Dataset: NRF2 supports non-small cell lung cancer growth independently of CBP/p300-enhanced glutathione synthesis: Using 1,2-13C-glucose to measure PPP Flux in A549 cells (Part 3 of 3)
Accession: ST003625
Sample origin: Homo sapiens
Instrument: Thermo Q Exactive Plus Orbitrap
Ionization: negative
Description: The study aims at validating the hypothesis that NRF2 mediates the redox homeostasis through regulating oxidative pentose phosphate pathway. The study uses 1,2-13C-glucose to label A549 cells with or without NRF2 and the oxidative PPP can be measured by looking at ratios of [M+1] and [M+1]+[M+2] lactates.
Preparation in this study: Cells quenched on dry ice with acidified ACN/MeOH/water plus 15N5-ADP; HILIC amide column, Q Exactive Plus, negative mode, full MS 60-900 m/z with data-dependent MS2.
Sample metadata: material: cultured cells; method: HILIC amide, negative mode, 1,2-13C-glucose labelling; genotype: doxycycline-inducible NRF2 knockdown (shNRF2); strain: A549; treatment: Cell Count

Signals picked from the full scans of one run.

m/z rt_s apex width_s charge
193.035 286 1.9e6 3 -
629.060 286 1.5e6 1 -
147.029 286 1.4e6 5 -
166.043 286 1.3e6 1 -
172.957 286 9.0e5 1 -
182.943 286 8.9e5 2 -
82.953 286 8.8e5 1 -
321.088 286 7.9e5 1 -
345.142 286 5.8e5 1 -
130.050 286 5.2e5 8 -
357.104 286 4.2e5 3 -
249.025 286 3.9e5 7 -
163.024 286 1.9e6 5 -
259.023 286 5.7e5 2 -
230.015 286 4.8e5 2 -
314.906 287 3.1e6 3 -
329.031 287 2.4e6 2 -
261.029 287 1.5e6 2 -
434.865 287 7.6e5 3 -
225.004 287 7.3e5 3 -
196.894 287 4.9e6 4 -
607.078 287 4.6e6 2 -
606.075 287 3.0e6 2 -
170.997 287 2.1e6 2 -
254.913 287 1.4e6 3 -
266.968 287 1.1e6 2 -
292.924 287 9.5e5 3 -
253.002 287 8.8e5 3 -
268.975 287 8.3e5 3 -
158.925 287 7.2e5 3 -
138.979 287 6.5e5 3 -
197.894 287 6.2e5 4 -
412.883 287 5.6e5 3 -
209.030 287 5.6e5 3 -
178.884 287 5.5e5 4 -
221.030 287 5.2e5 6 -
67.900 287 4.8e5 1 -
140.986 287 4.4e5 4 -
144.904 287 2.0e6 2 -
198.983 287 1.2e6 3 -
142.904 287 8.9e5 2 -
301.002 287 7.3e5 2 -
263.045 287 5.2e5 2 -
394.093 287 4.6e5 3 -
140.906 287 4.5e5 2 -
261.038 287 4.8e5 2 -
542.061 288 1.3e6 2 -
171.040 288 5.0e5 3 -
149.008 288 3.7e6 4 -
540.054 288 1.8e6 2 -
186.040 288 1.4e6 3 -
541.058 288 1.4e6 2 -
543.064 288 1.3e6 2 -
91.030 288 1.3e6 6 -
662.103 288 1.2e6 2 -
663.106 288 1.2e6 2 -
544.068 288 1.0e6 2 1
666.116 288 9.1e5 2 1
353.030 288 7.5e5 2 -
304.062 288 5.9e5 2 -
400.033 288 4.2e5 2 -
139.014 288 3.9e5 2 -
261.073 288 2.7e6 4 1
302.056 288 1.9e6 2 1
117.018 288 1.4e6 7 -
664.109 288 1.2e6 2 -
665.113 288 1.1e6 2 -
300.049 288 1.0e6 2 1
174.076 288 9.6e5 6 -
144.029 288 5.1e5 5 -
161.008 288 4.4e5 7 -
126.019 288 4.0e5 5 -
247.046 288 3.9e5 5 -
88.039 289 5.3e6 3 -
136.023 289 1.7e6 1 -
179.019 289 1.1e6 4 -
317.099 289 1.0e6 2 1
352.046 289 7.6e5 2 -
329.063 289 7.4e5 2 -
207.014 289 7.2e5 7 -
239.023 289 6.8e5 2 -
192.022 289 4.4e5 6 -
190.035 289 2.2e6 4 1
218.030 289 1.6e6 7 -
260.078 289 7.7e5 2 1
234.025 289 5.2e5 5 -
134.046 289 2.3e6 10 -
117.009 289 9.2e5 3 -
137.027 289 4.0e5 20 -
193.026 289 1.1e6 7 -
389.061 289 6.9e5 1 -
233.078 289 4.1e5 5 -
246.062 290 1.2e6 5 1
337.035 290 8.3e5 3 -
102.055 290 7.3e5 6 -
441.983 290 4.1e5 2 -
344.006 290 3.3e6 2 1
417.028 290 1.4e6 2 1
475.088 290 6.9e5 2 1
116.982 290 5.0e5 6 -
146.045 290 2.6e6 4 1
566.124 290 1.1e6 3 1
282.558 290 9.4e5 2 -
322.045 290 6.4e5 2 -
61.017 290 5.0e6 6 -
196.987 290 3.7e6 2 -
128.034 290 2.1e6 2 -
325.065 290 2.1e6 2 1
96.008 290 2.0e6 2 -
403.009 290 1.7e6 3 1
307.097 290 1.4e6 2 1
473.082 290 9.7e5 2 1
443.071 290 5.1e5 3 -
289.087 290 4.5e5 2 1
130.086 291 2.3e6 6 1
607.175 291 9.3e5 2 1
423.043 291 7.9e5 2 1
155.001 291 2.1e6 4 -
198.999 291 4.5e5 2 -
225.007 291 2.9e6 2 1
136.023 291 1.7e6 8 -
491.083 291 9.4e5 2 -
325.035 291 6.7e5 3 -
312.964 291 6.2e5 2 -
265.043 291 5.2e5 3 -
133.009 291 5.1e5 3 -
90.046 291 4.4e5 30 -
489.077 291 1.1e6 2 1
117.009 291 8.2e5 2 -
132.963 291 6.6e5 5 -
253.998 291 4.3e5 3 -
471.066 292 4.2e6 1 1
473.072 292 3.4e6 1 1
88.987 292 2.8e6 1 -
91.030 292 1.2e6 6 -
244.046 292 1.2e6 2 1
176.056 292 7.2e5 6 -
133.008 292 6.2e5 6 -
254.900 292 5.5e5 3 -
256.907 292 5.1e5 3 -
115.039 292 4.8e5 456 -
159.029 292 4.2e5 2 -
184.985 292 5.3e6 3 1
186.992 292 4.1e6 3 -
210.991 292 2.8e6 3 1
333.060 292 2.8e6 2 1
89.023 292 2.8e6 8 -
324.964 292 1.2e6 1 -
65.013 292 1.2e6 23 -
335.066 292 1.0e6 2 -
268.907 292 9.7e5 2 -
354.975 292 8.5e5 1 -
322.958 292 8.2e5 1 -
231.014 292 6.7e5 2 -
248.041 292 6.3e5 2 -
133.063 292 6.2e5 8 -
326.971 292 5.4e5 1 -
290.052 292 4.8e5 4 -
336.965 293 2.1e6 2 1
155.001 293 2.0e6 2 -
334.958 293 1.5e6 1 -
338.971 293 7.6e5 1 -
148.964 293 5.3e5 3 -
150.970 293 4.4e5 2 -
254.949 293 3.3e6 3 -
252.943 293 3.3e6 2 -
282.953 293 3.1e6 3 1
284.960 293 2.3e6 2 -
134.046 293 2.1e6 2 -
132.965 293 4.9e5 2 -
344.030 293 4.1e5 1 -
238.987 293 4.8e6 3 1
261.020 293 1.5e6 2 -
212.971 293 1.0e6 2 -
289.068 293 7.7e5 2 -
387.036 293 7.4e5 2 -
79.956 293 5.3e5 1 -
74.024 293 4.9e5 22 -
590.041 293 4.3e5 2 1
178.922 293 4.2e5 2 -
565.048 293 3.9e5 3 -
569.062 293 4.5e6 3 -
570.065 293 4.3e6 3 1
567.055 293 4.3e6 3 -
216.919 293 9.8e5 3 -
566.052 293 7.1e5 3 -
196.885 293 3.9e5 2 -
97.958 294 1.7e6 2 -
176.916 294 1.5e6 2 -
216.909 294 1.2e6 2 -
225.004 294 8.4e5 4 -
249.976 294 4.9e5 20 -
61.017 294 5.0e6 5 -
214.983 294 2.4e6 2 1
195.926 294 9.6e5 2 -
174.937 294 7.5e5 2 -
178.963 294 6.1e5 2 -
220.046 294 5.1e5 7 -
307.996 294 6.9e5 2 -
421.065 294 5.8e5 2 -
